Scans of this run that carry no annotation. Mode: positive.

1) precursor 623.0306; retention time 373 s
strong (>30%): 393.9670 413.9688 475.9959 477.9871 540.0078 623.0294
medium (5-30%): 289.9454 291.9351 309.9518 329.9576 331.9537 349.9633 351.9612 353.9699 415.9757 455.9853 456.9865 558.0168

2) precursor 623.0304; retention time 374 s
strong (>30%): 292.9320 329.9585 351.9653 352.9429 393.9685 395.9671 413.9740 415.9763 455.9875 457.9900 475.9876 477.9877 540.0033 541.0063 558.0222 621.1860 623.0291
medium (5-30%): 331.9520

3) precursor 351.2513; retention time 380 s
strong (>30%): 351.2493
medium (5-30%): 261.2200
weak (<5%): 107.0925 150.1356

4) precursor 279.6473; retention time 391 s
strong (>30%): 104.1090 112.9919 124.9988 136.9315 184.0745 221.1205 240.0990
medium (5-30%): 95.0842 154.9405 163.0143 185.0812 198.9752 210.9669 240.1294 246.9865 249.1542 271.1448

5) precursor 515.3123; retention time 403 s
strong (>30%): 146.9828 313.2738 459.2462
medium (5-30%): 104.1059 109.1034 141.0722 164.9913 180.9568 184.0714 212.0561 240.1004 257.2505 314.2750 364.0247 449.1949 460.2560 515.3117

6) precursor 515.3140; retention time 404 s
strong (>30%): 146.9819 313.2751 459.2496
medium (5-30%): 140.0664 240.0994 257.2452 314.2766 478.3171 515.3195

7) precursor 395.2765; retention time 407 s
strong (>30%): 395.2767
medium (5-30%): 135.1187 335.2066 339.2513 393.2617 393.3045

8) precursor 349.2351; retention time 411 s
strong (>30%): 279.2275 349.2324
medium (5-30%): 335.1830

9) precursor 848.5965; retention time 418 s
strong (>30%): 459.2492 518.3206
medium (5-30%): 104.1069 146.9838 313.2730 459.3286 460.2554 518.4254 519.3254 520.3247
weak (<5%): 496.3356

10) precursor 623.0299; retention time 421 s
strong (>30%): 165.0871 290.9302 393.9679 394.9749 455.9821 475.9932 477.9872 539.9999 623.0303
medium (5-30%): 104.1103 206.9784 270.9886 287.9404 331.9545 333.9469 351.9630 413.9819 415.9681

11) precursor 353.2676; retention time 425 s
strong (>30%): 353.2678
medium (5-30%): 182.1199 245.2254 261.2263 263.2364 337.2713 351.2542
weak (<5%): 117.0686

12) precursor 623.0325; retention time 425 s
strong (>30%): 221.1425 287.9506 289.9398 290.9276 331.9624 339.2879 354.9491 373.9629 393.9713 413.9782 415.9694 455.9856 475.9901 477.9949 478.9694 540.0060 558.0150 623.0297

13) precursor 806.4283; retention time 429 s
strong (>30%): 341.3039 806.4307
medium (5-30%): 106.0640 140.0703 152.0727 188.0932 220.0370 294.0750 342.3085 343.3099 482.3227 542.3265 560.3353 561.3337 608.3495 770.4005 771.4093 788.4049

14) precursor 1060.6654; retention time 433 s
strong (>30%): 544.3370
medium (5-30%): 104.1073 485.2639 486.2648 539.3190 540.3207 545.3397 546.3428
weak (<5%): 105.1103 541.3242 542.3250

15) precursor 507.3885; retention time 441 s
strong (>30%): 104.1075 184.0741
medium (5-30%): 125.0001 258.1107 492.3425 507.3904
weak (<5%): 98.9851 163.0178 166.0664 170.0865 185.0774 241.1295 327.2935 339.2880 433.2683 475.2820

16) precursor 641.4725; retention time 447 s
strong (>30%): 343.2231
medium (5-30%): 152.0713 206.1072 210.1090 220.0447 231.0961 344.2256 344.2542 345.2182 345.2583 351.2463 639.4489
weak (<5%): 608.3587

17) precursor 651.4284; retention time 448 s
strong (>30%): 335.1654 351.2504 353.1774
medium (5-30%): 331.1325 333.1686 336.1732 351.1830 352.2519 354.1812 355.1788 356.1928 651.4260
weak (<5%): 333.2469 334.1642 337.1693 349.2291 350.2388 357.1788

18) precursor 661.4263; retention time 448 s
strong (>30%): 343.1656 361.1783 362.1816 363.1753
medium (5-30%): 229.1548 249.0532 267.0577 269.0556 271.0527 279.2310 325.1564 344.1683 345.1646 346.1599 347.1563 364.1774 365.1671
weak (<5%): 659.4210

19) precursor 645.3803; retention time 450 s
strong (>30%): 188.0919 341.3053 560.3342 608.3544 626.3654 645.3798
medium (5-30%): 122.0596 140.0718 152.0701 170.0819 206.1031 220.0372 342.3097 351.2504 561.3376 590.3473 609.3600 627.3695

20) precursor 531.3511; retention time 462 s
strong (>30%): 341.3044 343.3121 531.3479
medium (5-30%): 98.9855 125.1252 155.0101 184.0769 342.3078 344.3201 356.3083 422.2723 423.2758 510.3074 528.3287 529.2986

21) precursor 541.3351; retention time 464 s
strong (>30%): 541.3320
medium (5-30%): 180.1013 253.1329 303.1754 418.2118

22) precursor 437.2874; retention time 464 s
strong (>30%): 227.2005 437.2868
medium (5-30%): 228.2016 421.3166
weak (<5%): 140.0673 275.1533 379.2776

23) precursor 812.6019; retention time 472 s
strong (>30%): 341.3041 482.3239
medium (5-30%): 310.3123 342.3082 464.3132 483.3270
weak (<5%): 155.0113 198.0532 216.0649 421.2718 465.3208 484.3246

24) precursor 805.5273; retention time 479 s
strong (>30%): 104.1071 487.2830 546.3522
medium (5-30%): 105.1160 341.3028 488.2818 506.3602 524.3605 547.3587 805.5160

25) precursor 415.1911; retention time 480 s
strong (>30%): 295.1479 415.1911
medium (5-30%): 165.0203 213.0713 215.0735 271.1571 296.1500 297.1481 297.2776 323.1412 325.1422 341.1514 342.1542 343.1501 397.1811 397.2959 398.2959 399.1765

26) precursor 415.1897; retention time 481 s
strong (>30%): 295.1486 297.1466 341.1520 415.1900
medium (5-30%): 163.0140 175.0160 199.0570 213.0699 227.0849 242.1008 253.1012 296.1489 323.1438 325.1421 342.1568 343.1525 397.1795 399.1737

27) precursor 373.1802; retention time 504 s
strong (>30%): 373.1800
medium (5-30%): 178.0015 219.0468 285.0883 293.2508 295.1469 353.1552 355.1706 356.1726 357.1635
weak (<5%): 173.0393 182.0004 185.0381 213.0717 245.0603 263.0712 264.0777 296.1518

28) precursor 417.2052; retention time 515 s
strong (>30%): 297.1639 299.1608 343.1676 417.2053
medium (5-30%): 134.9823 155.0117 159.0243 163.0136 186.0486 199.0533 215.0845 298.1689 325.1587 326.1685 327.1546 344.1726 345.1678 399.1921

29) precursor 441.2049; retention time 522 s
strong (>30%): 349.1560 441.2053
medium (5-30%): 119.0851 173.1299 213.0760 239.1498 253.0997 267.1128 321.1603 322.1670 323.1633 337.2068 341.3010 351.1561 367.1696 369.1609 423.1867 425.1885

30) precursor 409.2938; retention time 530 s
strong (>30%): 409.2938
medium (5-30%): 335.2550
weak (<5%): 149.1337 299.2068 336.1564 336.2607 337.2580 407.2996

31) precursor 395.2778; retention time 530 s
strong (>30%): 395.2754
medium (5-30%): 107.0854 131.0858 393.2976

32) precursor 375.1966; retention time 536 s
strong (>30%): 297.1649 357.1868 375.1978
medium (5-30%): 173.0389 187.0557 191.0129 205.0295 259.0751 263.2354 264.2401 298.1693 299.1625 325.1605 358.1898 359.1840
weak (<5%): 167.9863 219.0433 261.0866

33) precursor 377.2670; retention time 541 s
strong (>30%): 375.1972 377.2663
medium (5-30%): 173.0408 175.0360 189.0519 191.0119 201.0644 245.0602 263.0704 297.1625 298.1670 299.1636 327.1622 357.1908 358.1811 359.1826 360.1858
weak (<5%): 325.1566

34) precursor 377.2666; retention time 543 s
strong (>30%): 375.1950 377.2663
medium (5-30%): 191.0147 201.0682 205.0313 297.1635 299.1624 357.1861 358.1884 359.1869
weak (<5%): 187.0561 189.0536 213.0752 219.0475 220.0400 259.0759 325.1607 326.1633

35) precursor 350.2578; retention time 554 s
strong (>30%): 239.2370 313.2743
medium (5-30%): 240.2405 257.2466 314.2770 331.2856 332.2867
weak (<5%): 95.0849 109.1019 123.1176 315.2788 350.2562

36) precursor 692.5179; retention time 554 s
strong (>30%): 239.2361 313.2742 331.2843
medium (5-30%): 240.2408 314.2784 315.2798 332.2873 359.2418 403.2138 411.2072 412.2115 413.2072 414.2085 415.2036 524.3839 527.3820 527.8816 528.3781

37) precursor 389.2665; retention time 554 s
strong (>30%): 168.9807 171.0226 173.0051 185.0017 189.0340 192.9880 211.0558 239.2394 313.2723 389.2687
medium (5-30%): 158.9891 161.9736 163.0166 174.9803 187.0182 213.0627 255.0413 314.2779

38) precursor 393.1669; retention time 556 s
strong (>30%): 391.1697 393.1677
medium (5-30%): 128.0649 160.9842 171.0193 173.0017 187.0155 189.0294 220.0326 239.0906 373.1573 391.2819
weak (<5%): 117.0696 155.0747 175.9931

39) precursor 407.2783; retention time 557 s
strong (>30%): 407.2782
medium (5-30%): 195.1226 317.2454
weak (<5%): 113.0199 318.2480

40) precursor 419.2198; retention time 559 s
strong (>30%): 299.1796 300.1816 301.1784 345.1843 419.2232
medium (5-30%): 213.1870 265.2531 266.2537 295.2616 302.1796 313.2718 327.1748 328.1794 329.1721 340.2872 346.1844 347.1850 401.2119

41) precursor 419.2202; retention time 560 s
strong (>30%): 299.1801 301.1786 345.1849 419.2217
medium (5-30%): 187.0549 201.0687 245.2262 257.1366 263.2342 295.2602 300.1856 302.1814 313.2724 327.1740 329.1771 347.1842 401.2081 403.2050

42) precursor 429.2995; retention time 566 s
strong (>30%): 120.0816 166.0869 429.2983
medium (5-30%): 103.0563 121.0844 167.0910 382.3155 383.3192 427.2991
weak (<5%): 95.0869 149.0629

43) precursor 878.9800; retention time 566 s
strong (>30%): 186.0764 204.0875 512.1985 572.5265
medium (5-30%): 126.0563 138.0558 168.0659 205.0887 350.1464 366.1377 379.2857 519.3395 554.5142 555.5173 573.5266 715.2759 734.5720 861.3292

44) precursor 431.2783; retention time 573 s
strong (>30%): 431.2776
medium (5-30%): 114.0927 147.0656 299.1848 359.2055 377.2075 379.2073 413.3232

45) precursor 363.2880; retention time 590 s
strong (>30%): 361.2702 363.2871

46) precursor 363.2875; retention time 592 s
strong (>30%): 361.2715 363.2862

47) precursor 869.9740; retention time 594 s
strong (>30%): 204.0875
medium (5-30%): 126.0559 138.0546 144.0663 168.0663 186.0773 205.0901 264.2684 350.1456 366.1391 512.1949 518.4941 519.4989 536.5035 537.5083 554.5120 860.6061 861.3360

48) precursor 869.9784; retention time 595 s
strong (>30%): 204.0878
medium (5-30%): 126.0558 138.0551 144.0665 168.0660 186.0774 205.0894 264.2686 350.1437 366.1399 512.1985 518.4909 536.5023 537.5031 554.5132 715.2785 860.6100 861.3389

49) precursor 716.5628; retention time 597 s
strong (>30%): 306.2801
medium (5-30%): 121.1009 184.0737 264.2652 282.2786 307.2826 308.2909 309.2938 313.2762 411.3876
weak (<5%): 135.1150 252.2707 283.2812 379.2863 380.2771 630.4028 698.5541 699.5513

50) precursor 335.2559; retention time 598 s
strong (>30%): 335.2560
weak (<5%): 333.2404

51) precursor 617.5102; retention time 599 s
strong (>30%): 617.5104
medium (5-30%): 121.1052 204.0895 219.2122 233.0545 286.3109 317.1431 319.1482 335.1602 339.2903 355.1762 378.1962 540.0108 593.4043 603.5358 615.5641
weak (<5%): 120.0792 162.1369

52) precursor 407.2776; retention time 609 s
strong (>30%): 407.2778
medium (5-30%): 360.3257 405.2938 405.3447
weak (<5%): 299.0549

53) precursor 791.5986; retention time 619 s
strong (>30%): 393.2983
medium (5-30%): 394.3016 421.2920
weak (<5%): 395.3017 422.2958

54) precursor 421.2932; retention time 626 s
strong (>30%): 421.2932
medium (5-30%): 419.3102
weak (<5%): 361.2703

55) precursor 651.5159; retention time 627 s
strong (>30%): 651.5167
medium (5-30%): 335.2565 339.2509 340.2542
weak (<5%): 163.1470 184.0754 264.2719 336.2582 341.2571 632.6234 649.4946 649.6490

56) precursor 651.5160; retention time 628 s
strong (>30%): 339.2508 651.5153
medium (5-30%): 335.2569 336.2563 340.2555
weak (<5%): 264.2632 279.2314 291.1676 337.2621 338.2652 339.1955 342.3040 648.6359 649.4145 649.4951

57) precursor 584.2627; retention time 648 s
strong (>30%): 299.1396
medium (5-30%): 286.1312 300.1428 584.2601
weak (<5%): 211.0869 227.1178 269.1014 271.1412 287.1365 301.1470

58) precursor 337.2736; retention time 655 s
strong (>30%): 337.2744
medium (5-30%): 107.0852 123.0805 153.1271 179.1412 279.1912 305.2444 335.2555
weak (<5%): 109.0637 121.1028 161.1350 165.1265

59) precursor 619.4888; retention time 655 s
strong (>30%): 339.2534 339.2907 617.4744 619.4913
medium (5-30%): 135.1180 248.9800 264.2673 265.2589 269.9369 340.2892 351.9565 393.9753 413.9759 477.9889 540.0080 558.0229 603.5327 604.5328

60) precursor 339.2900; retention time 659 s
strong (>30%): 298.3118 337.2689
medium (5-30%): 299.3141 300.3113
weak (<5%): 337.1726

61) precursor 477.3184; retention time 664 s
strong (>30%): 256.2647 477.3154
medium (5-30%): 153.0560 228.2325 242.2788 284.2941 443.3994 475.3459

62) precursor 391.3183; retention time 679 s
strong (>30%): 391.3178
medium (5-30%): 149.0236
weak (<5%): 167.0325

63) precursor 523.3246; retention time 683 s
strong (>30%): 523.3242
weak (<5%): 268.2668 270.2845 451.3040 521.4104

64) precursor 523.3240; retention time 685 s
strong (>30%): 523.3232
medium (5-30%): 184.0758 270.2760 270.3139 451.3002
weak (<5%): 452.3177

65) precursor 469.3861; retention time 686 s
strong (>30%): 467.5371 469.3834
medium (5-30%): 466.5342
weak (<5%): 449.4096

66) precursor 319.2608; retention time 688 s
strong (>30%): 319.2610
medium (5-30%): 319.1661

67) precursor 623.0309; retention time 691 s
strong (>30%): 264.2670 265.2669 340.2966 413.9757 477.9843 540.0080 604.6016 623.0336
medium (5-30%): 242.2848 252.2662 337.2727 339.2874 393.9689 455.9802 475.9927 605.6055 606.5979 621.4345

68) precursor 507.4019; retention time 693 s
strong (>30%): 507.4018
medium (5-30%): 335.2543
weak (<5%): 256.2620

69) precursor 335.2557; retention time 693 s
strong (>30%): 335.2559

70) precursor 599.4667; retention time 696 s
strong (>30%): 599.4721
medium (5-30%): 279.2274 321.2398
weak (<5%): 109.1019 115.0878 265.2404 298.2796 322.2421 597.3392 597.4507 597.5214 597.6042

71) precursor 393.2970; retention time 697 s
strong (>30%): 391.3173
medium (5-30%): 167.0359 393.2976
weak (<5%): 149.0237

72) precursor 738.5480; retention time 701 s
strong (>30%): 414.3003 738.5483
medium (5-30%): 184.0706 201.1624 202.1744 215.1779 291.2164 292.1931 313.2758 337.2574 339.2669 349.2383 415.3033 474.3818 667.3668 686.5343 736.4676 736.5648

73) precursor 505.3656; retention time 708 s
strong (>30%): 256.2638 451.3810 472.4144 503.2937

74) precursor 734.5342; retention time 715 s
strong (>30%): 124.0890 184.0726 454.2921 734.5386
medium (5-30%): 131.0311 415.3003 455.0950

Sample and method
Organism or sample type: Homo sapiens
Mass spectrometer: maXis
Study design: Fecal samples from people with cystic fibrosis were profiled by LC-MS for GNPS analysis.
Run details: clinical group: cystic fibrosis; material: feces
Study: CF Fecal study
